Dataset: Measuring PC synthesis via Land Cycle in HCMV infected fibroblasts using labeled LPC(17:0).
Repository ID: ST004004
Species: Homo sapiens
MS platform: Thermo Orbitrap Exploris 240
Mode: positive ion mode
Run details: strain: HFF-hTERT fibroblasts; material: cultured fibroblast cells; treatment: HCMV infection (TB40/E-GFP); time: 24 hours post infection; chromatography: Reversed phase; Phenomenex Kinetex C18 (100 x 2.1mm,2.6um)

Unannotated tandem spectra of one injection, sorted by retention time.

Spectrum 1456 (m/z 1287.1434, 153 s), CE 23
202.0889|44;225.8240|29;308.2233|28;373.8677|23;478.7469|28;599.1156|999;600.1184|251;601.1214|74;615.9193|24;661.5601|30;709.0175|90;710.0181|133;711.0143|818;729.0262|69;820.9129|49;821.0934|29;822.9041|34;906.2043|31.

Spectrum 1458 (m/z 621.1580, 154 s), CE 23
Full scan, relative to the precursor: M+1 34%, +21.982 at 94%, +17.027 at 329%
149.0231|20;193.0495|78;237.0756|20;577.1334|141;621.1590|999.

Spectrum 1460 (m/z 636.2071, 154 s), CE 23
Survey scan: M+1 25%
119.3927|575;140.7253|520;202.0889|999;334.6786|646.

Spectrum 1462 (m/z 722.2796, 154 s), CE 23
102.1280|116;207.0658|92;207.9786|102;423.2975|110;599.1160|198;600.1183|999;601.1230|137;602.1314|137;669.6846|95.

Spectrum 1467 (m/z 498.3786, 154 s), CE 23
78.8987|839;100.0851|930;140.9814|966;183.8878|863;337.1238|999;385.4027|996;453.1785|930;464.9992|839.

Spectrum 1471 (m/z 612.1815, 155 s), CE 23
100.0825|78;134.9209|76;149.0450|86;154.1205|84;167.9718|77;221.0844|154;239.0948|82;281.0513|94;299.0612|119;301.0607|100;355.0697|636;356.0703|381;357.0672|999;417.0366|119;612.1829|111.

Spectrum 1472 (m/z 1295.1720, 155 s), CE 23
142.9386|25;338.0341|15;355.8538|15;449.2312|15;547.6171|17;577.1353|14;599.1154|999;600.1185|146;601.1212|40;607.9221|16;703.2644|15;719.0465|128;837.0070|17;838.7872|17;1147.3448|15.

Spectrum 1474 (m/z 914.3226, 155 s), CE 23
102.1276|999;278.8923|56;436.7521|41;599.1159|138.

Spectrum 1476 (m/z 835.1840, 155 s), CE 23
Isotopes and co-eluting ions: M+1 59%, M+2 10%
599.1199|9;835.1838|999.

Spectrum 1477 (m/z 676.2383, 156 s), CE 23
117.0909|813;118.0948|370;131.0625|346;175.1328|999;233.1750|518;394.8729|360;437.8148|368;621.1315|416.

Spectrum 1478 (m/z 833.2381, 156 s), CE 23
193.0497|86;194.0533|42;195.0544|36;201.0509|24;221.0840|23;222.0845|23;255.9536|19;299.0630|45;355.0688|119;356.0692|96;362.0150|23;599.1154|120;600.1175|28;765.0419|28;815.2062|129;816.2108|999;817.2122|24.

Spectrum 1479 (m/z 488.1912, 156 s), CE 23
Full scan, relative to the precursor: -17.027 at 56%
56.9300|802;374.8634|844;471.5141|961;483.0808|999.
